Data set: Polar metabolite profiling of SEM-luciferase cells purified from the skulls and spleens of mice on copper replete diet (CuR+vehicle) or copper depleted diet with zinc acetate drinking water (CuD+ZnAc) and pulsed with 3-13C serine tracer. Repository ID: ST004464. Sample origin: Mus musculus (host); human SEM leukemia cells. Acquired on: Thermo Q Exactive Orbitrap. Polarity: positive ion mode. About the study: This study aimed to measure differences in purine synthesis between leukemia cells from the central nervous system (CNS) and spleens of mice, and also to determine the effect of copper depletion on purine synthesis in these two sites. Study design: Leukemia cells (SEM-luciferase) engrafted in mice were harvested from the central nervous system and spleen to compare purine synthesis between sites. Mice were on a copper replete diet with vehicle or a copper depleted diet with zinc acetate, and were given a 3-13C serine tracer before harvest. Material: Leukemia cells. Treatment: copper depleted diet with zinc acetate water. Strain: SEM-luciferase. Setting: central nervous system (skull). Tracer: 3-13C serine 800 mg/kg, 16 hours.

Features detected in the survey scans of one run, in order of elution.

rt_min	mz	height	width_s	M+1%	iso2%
11.48	214.069	8.3e4	20	-	-
11.50	277.094	2.0e5	13	-	-
11.50	307.065	1.4e5	16	-	-
11.50	363.036	9.5e4	17	-	-
11.52	410.051	8.2e5	19	-	-
11.52	322.063	8.2e5	14	12	-
11.52	427.063	4.1e5	14	-	-
11.52	619.133	2.7e5	12	-	-
11.52	409.055	1.9e5	19	-	-
11.52	616.129	1.5e5	13	-	-
11.52	635.108	1.3e5	5	-	-
11.52	118.090	1.0e5	15	-	-
11.52	120.101	8.5e4	35	-	-
11.53	709.615	3.3e5	19	-	-
11.53	433.014	2.4e5	16	-	-
11.53	712.045	1.7e5	65	-	-
11.53	232.077	9.6e4	14	-	-
11.53	210.074	9.5e4	80	-	-
11.53	766.823	8.9e4	8	-	-
11.53	172.096	8.6e4	44	-	-
11.53	512.383	8.5e4	8	-	-
11.55	993.484	3.1e5	42	-	-
11.55	766.668	1.2e5	8	-	-
11.57	124.041	1.8e5	22	-	-
11.57	248.070	1.3e5	14	-	-
11.57	830.559	1.2e5	23	-	-
11.57	411.055	1.1e5	21	-	-
11.57	264.064	1.0e5	8	-	-
11.57	156.174	8.5e4	21	-	-
11.59	215.079	4.9e5	12	-	-
11.59	263.080	4.1e5	15	-	-
11.59	142.938	2.8e5	14	-	-
11.59	262.880	2.1e5	12	-	-
11.59	244.018	1.7e5	17	-	-
11.59	830.392	1.0e5	12	-	-
11.59	202.996	9.3e4	14	-	-
11.59	287.243	9.1e4	13	-	-
11.61	164.920	1.4e5	14	-	-
11.61	830.309	1.1e5	14	-	-
11.63	249.066	3.1e5	14	-	-
11.65	993.684	2.2e5	49	-	-
11.65	245.071	2.0e5	13	-	-
11.65	118.090	8.4e4	16	-	-
11.65	352.071	8.4e4	19	-	-
11.67	705.762	1.0e5	6	-	-
11.67	568.061	8.7e4	15	-	-
11.69	317.037	4.2e5	29	-	-
11.69	143.081	1.1e5	72	-	-
11.69	385.061	1.1e5	12	-	-
11.69	261.986	9.0e4	8	-	-
11.71	710.618	2.3e5	16	-	-
11.71	269.021	1.3e5	26	-	-
11.71	828.893	1.0e5	19	-	-
11.73	389.013	2.2e5	19	-	-
11.73	353.981	1.8e5	15	-	-
11.73	259.014	8.4e4	12	-	-
11.75	621.410	6.2e5	34	-	-
11.75	384.058	6.1e5	19	-	-
11.75	710.331	5.8e5	47	-	-
11.75	506.994	4.4e5	17	-	-
11.75	357.026	2.8e5	33	-	-
11.75	152.056	2.6e5	24	-	-
11.75	278.003	2.5e5	14	-	-
11.75	993.884	1.8e5	54	-	-
11.75	710.760	1.2e5	24	-	-
11.75	370.079	8.9e4	8	-	-
11.77	215.014	8.7e5	22	-	-
11.77	274.033	7.1e5	15	18	-
11.77	621.285	5.3e5	33	-	-
11.77	621.536	4.6e5	19	-	-
11.77	465.985	3.7e5	15	-	-
11.77	621.786	1.7e5	20	-	-
11.77	191.066	1.6e5	16	-	-
11.77	566.949	1.5e5	13	-	-
11.77	407.008	1.3e5	8	-	-
11.77	235.052	1.2e5	17	-	-
11.77	526.920	1.2e5	12	-	-
11.77	483.982	1.1e5	12	-	-
11.77	520.938	1.1e5	13	-	-
11.77	140.070	9.5e4	15	-	-
11.77	97.027	9.4e4	6	-	-
11.77	292.042	8.9e4	6	-	-
11.79	621.160	3.6e5	17	87	-
11.81	698.939	1.8e5	10	-	-
11.83	710.188	9.8e5	43	-	-
11.83	524.922	7.9e5	14	11	-
11.83	528.893	5.2e5	15	22	-
11.83	564.964	2.7e5	14	-	-
11.83	569.920	2.6e5	14	-	-
11.83	325.029	2.4e5	21	-	-
11.83	364.049	2.3e5	24	-	-
11.83	621.907	2.2e5	15	-	-
11.83	604.888	2.1e5	13	-	-
11.83	207.060	2.0e5	15	-	-
11.83	712.187	1.7e5	44	-	-
11.83	317.051	1.4e5	12	-	-
11.83	124.040	1.4e5	19	-	-
11.83	711.903	1.4e5	35	-	-
11.83	507.997	1.4e5	13	-	-
11.83	567.947	1.2e5	8	-	-
11.83	353.991	1.1e5	14	-	-
11.83	236.994	1.0e5	14	-	-
11.83	129.065	9.7e4	139	-	-
11.83	335.047	9.7e4	22	-	-
11.83	305.039	9.6e4	21	-	-
11.83	356.066	8.7e4	13	-	-
11.84	565.948	6.2e5	14	-	-
11.84	404.987	4.4e5	17	-	-
11.84	422.013	3.5e5	17	-	-
11.84	309.997	3.0e5	12	-	-
11.84	406.076	2.8e5	9	-	-
11.84	292.972	2.0e5	13	-	-
11.84	993.283	1.8e5	12	-	-
11.84	176.994	1.2e5	13	-	-
11.84	276.029	1.0e5	13	-	-
11.84	541.948	9.6e4	9	-	-
11.84	289.046	9.2e4	14	-	-
11.84	426.966	9.0e4	10	-	-
11.84	226.068	8.8e4	65	-	-
11.84	282.123	8.3e4	33	-	-
11.86	621.034	1.4e5	48	-	-
11.86	766.823	1.1e5	6	-	-
11.86	766.669	1.0e5	10	-	-
11.86	118.090	9.1e4	17	-	-
11.86	366.281	8.4e4	136	-	-
11.88	437.067	2.9e5	77	-	-
11.88	994.085	1.5e5	16	-	-
11.88	172.188	8.6e4	81	-	-
11.90	243.020	2.3e5	21	-	-
11.90	387.012	1.3e5	13	-	-
11.90	828.894	1.1e5	17	-	-
11.90	617.664	9.8e4	9	-	-
11.90	127.038	8.7e4	16	-	-
11.92	828.727	2.2e5	30	-	-
11.92	225.013	1.4e5	22	-	-
11.92	153.040	1.0e5	9	-	-
11.92	708.453	8.9e4	17	-	-
11.94	378.047	7.7e5	16	18	-
11.94	827.891	5.4e5	22	143	-
11.94	710.475	3.1e5	37	-	-
11.94	454.998	2.8e5	22	25	-
11.94	398.974	2.2e5	16	-	-
11.94	435.954	1.4e5	22	-	-
11.94	362.969	1.2e5	26	-	-
11.94	823.398	1.0e5	15	119	-
11.94	171.076	8.7e4	31	-	-
11.94	185.183	8.4e4	17	-	-
11.96	180.086	8.0e5	51	-	-
11.96	396.373	2.6e5	199	-	-
11.96	178.070	9.7e4	97	-	-
11.96	789.589	9.4e4	31	-	-
11.98	606.050	8.5e5	13	23	-
11.98	828.059	5.8e5	52	133	-
11.98	340.987	4.2e5	22	-	-
11.98	443.279	3.4e5	142	-	-
11.98	322.979	2.1e5	16	-	-
11.98	206.053	2.0e5	16	-	-
11.98	194.084	1.4e5	60	-	-
11.98	706.479	1.3e5	13	-	-
11.98	477.055	1.1e5	37	-	-
11.98	628.033	1.0e5	12	-	-
11.98	464.912	9.8e4	16	-	-
11.98	283.069	8.7e4	23	-	-
12.00	827.724	1.8e5	45	-	-
12.00	249.018	1.4e5	12	-	-
12.00	205.153	9.4e4	22	-	-
12.02	346.036	1.1e5	14	-	-
12.02	286.970	1.0e5	12	-	-
12.02	370.313	9.2e4	12	-	-
12.04	322.020	2.4e5	17	-	-
12.04	333.072	1.5e5	26	-	-
12.04	284.982	1.3e5	17	-	-
12.04	147.112	1.0e5	13	-	-
12.04	259.931	8.3e4	13	-	-
12.06	176.139	7.9e5	29	9	-
12.06	243.959	5.5e5	19	-	-
12.06	304.012	3.4e5	19	23	-
12.06	266.043	1.9e5	13	-	-
12.06	270.998	1.5e5	12	-	-
12.06	363.045	1.0e5	9	-	-
12.06	228.119	9.6e4	60	-	-
12.06	285.196	9.4e4	12	-	-
12.06	156.028	8.8e4	12	-	-
12.08	345.034	4.8e5	19	-	-
12.08	429.264	3.0e5	184	-	-
12.08	823.565	1.2e5	14	-	-
12.08	433.014	9.8e4	13	-	-
12.08	177.086	9.5e4	70	-	-
12.08	761.556	9.0e4	12	-	-
12.10	119.085	2.0e5	49	-	-
12.10	234.072	1.9e5	22	-	-
12.10	427.062	1.6e5	19	-	-
12.10	198.036	1.3e5	34	-	-
12.10	429.062	1.1e5	12	-	-
12.10	340.012	9.6e4	19	-	-
12.10	298.176	8.8e4	13	-	-
12.10	347.031	8.7e4	10	-	-
12.10	219.054	8.7e4	24	-	-
12.14	266.959	5.0e5	38	-	-
12.14	415.251	1.2e5	48	-	-
12.14	711.902	1.2e5	10	-	-
12.14	181.990	9.5e4	26	-	-
12.14	468.360	9.4e4	264	-	-
12.14	118.090	8.6e4	21	-	-
12.15	546.953	7.0e5	13	19	-
12.15	527.909	3.7e5	15	23	-
12.15	522.954	2.9e5	14	-	-
12.15	564.964	2.7e5	15	25	-
12.15	603.901	8.8e4	10	-	-
12.17	621.786	1.3e5	9	-	-
12.21	484.965	1.8e5	14	-	-
12.21	480.069	1.6e5	20	-	-
12.21	463.046	1.0e5	17	-	-
12.23	306.081	8.4e5	10	13	-
12.23	328.061	4.7e5	13	-	-
12.23	404.003	2.7e5	17	-	-
12.23	263.080	2.3e5	12	-	-
12.23	706.336	1.3e5	9	-	-
12.23	344.033	1.2e5	7	-	-
12.23	210.111	8.6e4	110	-	-
12.23	548.955	8.5e4	7	-	-
12.25	407.021	4.7e5	16	16	-
12.25	486.034	2.2e5	12	-	-
12.25	618.165	1.5e5	29	-	-
12.25	315.068	1.2e5	21	-	-
12.25	214.645	8.9e4	18	-	-
12.27	324.045	1.8e5	25	-	-
12.27	185.128	1.2e5	18	-	-
12.27	429.363	8.5e4	127	-	-
12.29	621.035	1.5e5	14	-	-
12.35	618.291	1.1e5	29	-	-
12.35	712.329	1.0e5	23	-	-
12.35	621.787	9.1e4	13	-	-
12.35	711.975	8.9e4	15	-	-
12.37	369.231	5.2e5	23	-	-
12.37	119.085	1.8e5	12	-	-
12.37	457.295	1.7e5	86	-	-
12.37	752.483	9.5e4	199	-	-
12.39	614.450	8.6e4	117	-	-
12.41	424.079	4.9e5	13	18	-
12.41	709.483	9.1e4	20	-	-
12.41	367.032	8.8e4	21	-	-
12.47	617.790	1.3e5	8	-	-
12.47	535.972	9.4e4	26	-	-
12.47	370.234	9.3e4	22	-	-
12.47	424.342	9.2e4	203	-	-
12.49	357.233	2.1e5	28	-	-
12.49	124.041	2.0e5	67	-	-
12.49	112.086	1.1e5	63	-	-
12.49	142.158	8.5e4	22	-	-
12.52	705.906	9.8e4	7	-	-
12.62	706.193	1.3e5	9	-	-
12.64	191.138	7.0e5	20	11	-
12.64	386.073	1.4e5	14	-	-
12.64	254.102	9.5e4	197	-	-
12.64	993.483	8.8e4	16	-	-
12.66	115.086	6.9e5	18	-	-
12.66	446.069	2.1e5	12	-	-
12.66	119.085	1.7e5	18	-	-
12.66	70.065	1.3e5	30	-	-
12.66	363.039	1.2e5	14	-	-
12.72	118.090	9.6e4	14	-	-
12.76	250.032	2.3e5	16	-	-
12.78	386.143	9.9e4	151	-	-
12.80	255.091	8.9e4	47	-	-
12.82	404.987	3.0e5	13	-	-
12.82	598.033	2.8e5	13	-	-
12.82	585.926	1.9e5	16	-	-
12.82	588.958	1.7e5	14	-	-
12.82	119.085	1.6e5	21	-	-
12.82	580.970	1.5e5	13	-	-
12.86	604.970	4.5e5	14	31	-
12.88	562.960	4.0e5	14	-	-
12.88	567.914	2.9e5	13	25	-
12.88	444.006	2.7e5	18	-	-
12.88	331.016	2.4e5	18	-	-
12.88	152.056	1.6e5	23	-	-
12.88	347.056	1.1e5	13	-	-
12.88	643.908	9.5e4	16	-	-
12.88	380.318	8.6e4	223	-	-
12.88	828.560	8.5e4	18	-	-
12.90	137.070	1.5e5	110	-	-
12.90	988.504	1.3e5	7	-	-
12.92	371.003	3.5e5	19	-	-
12.92	189.134	2.8e5	26	-	-
12.92	364.049	2.6e5	25	-	-
12.92	988.742	2.0e5	7	-	-
12.92	307.065	1.2e5	13	-	-
12.92	392.984	1.1e5	19	-	-
12.95	118.090	9.8e4	32	-	-
12.97	988.566	2.2e5	12	-	-
12.97	988.446	1.5e5	20	-	-
13.01	988.800	1.4e5	18	-	-
13.03	367.075	9.5e5	329	-	-
13.03	988.685	2.0e5	5	-	-
13.03	988.625	1.7e5	26	-	-
13.03	382.111	1.1e5	183	-	-
13.09	161.128	7.4e5	22	8	-
13.11	455.055	3.4e5	12	-	-
13.11	988.859	9.8e4	14	-	-
13.15	988.741	1.4e5	9	-	-
13.17	988.390	8.8e4	7	-	-
13.19	118.090	1.1e5	45	-	-
13.19	710.476	9.5e4	7	-	-
13.21	119.085	1.7e5	9	-	-
13.21	162.008	1.3e5	123	-	-
13.21	234.978	8.7e4	27	-	-
13.40	119.085	1.9e5	13	-	-
13.44	164.920	1.8e5	35	-	-
13.44	179.034	1.5e5	49	-	-
13.48	988.625	8.6e4	9	-	-
13.52	827.891	1.2e5	11	77	-
13.54	119.085	1.9e5	5	-	-
13.56	449.311	1.6e5	186	-	-
13.58	366.022	5.6e5	15	15	-
13.58	194.044	5.5e5	13	10	-
13.58	687.076	1.3e5	8	-	-
13.58	734.949	1.2e5	29	-	-
13.58	577.380	9.2e4	243	-	-
13.58	156.028	8.8e4	46	-	-
13.58	118.081	8.6e4	100	-	-
13.60	246.175	6.7e5	26	13	-
13.60	380.111	2.8e5	11	-	-
13.60	419.059	2.1e5	57	-	-
13.60	463.978	1.5e5	12	-	-
13.60	407.032	1.4e5	13	-	-
13.60	828.225	1.3e5	14	-	-
13.60	152.033	9.5e4	28	-	-
13.60	325.146	9.3e4	21	-	-
13.60	150.127	9.2e4	175	-	-
13.62	276.062	6.5e5	13	15	-
13.62	286.046	4.6e5	13	17	-
13.62	212.053	4.2e5	13	-	-
13.62	258.053	3.4e5	13	-	-
13.62	385.053	2.6e5	13	29	-
13.62	388.003	1.6e5	16	-	-
13.62	240.046	1.3e5	14	-	-
13.62	257.228	1.0e5	79	-	-
13.62	312.264	9.6e4	167	-	-
13.64	468.153	2.5e5	8	-	-
13.64	621.159	8.7e4	27	-	-
13.66	659.867	1.0e5	6	-	-
13.66	381.995	9.0e4	11	-	-
13.68	119.085	1.8e5	13	-	-
13.68	118.090	1.0e5	50	-	-
13.68	830.426	8.5e4	55	-	-
13.70	857.441	2.0e5	13	-	-
13.70	952.497	9.9e4	11	-	-
13.70	709.612	8.6e4	19	-	-
13.70	252.153	8.4e4	11	-	-
13.72	618.039	8.8e4	12	-	-
13.74	857.242	1.8e5	8	-	-
13.74	659.945	9.1e4	9	-	-
13.76	779.305	2.2e5	25	-	-
13.78	148.109	1.6e5	16	-	-
13.78	779.943	1.5e5	34	-	-
13.78	358.184	1.0e5	12	-	-
13.79	84.080	6.8e5	23	-	-
13.81	129.102	4.1e5	20	-	-
13.81	191.076	3.7e5	22	-	-
13.81	191.102	1.9e5	22	-	-
13.81	136.099	9.3e4	19	-	-
13.81	382.323	8.6e4	19	-	-
13.83	779.579	4.2e5	19	-	-
13.83	154.123	2.0e5	19	-	-
13.83	209.073	1.0e5	23	-	-
13.85	714.944	3.3e5	19	-	-
13.85	147.118	1.3e5	8	-	-
13.87	169.094	2.7e5	22	-	-
13.87	149.116	1.4e5	29	-	-
13.87	251.129	1.1e5	22	-	-
13.87	90.094	8.8e4	23	-	-
13.89	714.610	7.1e5	40	-	-
13.89	714.526	5.0e5	37	60	-
13.89	659.714	1.3e5	18	-	-
13.89	828.225	1.1e5	13	-	-
13.89	473.235	1.0e5	178	-	-
13.89	779.214	1.0e5	15	-	-
13.91	714.443	3.2e5	27	185	-
13.91	779.669	3.1e5	28	-	-
13.91	714.359	1.8e5	22	-	-
13.91	857.342	1.3e5	40	-	-
13.91	952.608	1.1e5	13	-	-
13.91	857.141	8.5e4	22	159	-
13.93	857.542	1.5e5	33	-	-
13.93	659.945	1.3e5	6	-	-
13.95	779.488	3.5e5	26	-	-
13.95	779.397	2.6e5	11	-	-
13.95	119.085	2.1e5	15	-	-
13.95	779.852	1.9e5	19	-	-
13.95	659.791	1.5e5	29	-	-
13.95	371.003	1.3e5	19	-	-
13.95	506.224	9.7e4	126	-	-
13.99	714.693	6.2e5	29	-	-
13.99	779.761	2.4e5	28	-	-
14.01	714.860	4.0e5	36	-	-
14.01	349.024	1.2e5	22	-	-
14.05	366.048	4.3e5	20	-	-
14.11	118.081	9.1e4	18	-	-
14.17	119.085	1.9e5	18	-	-
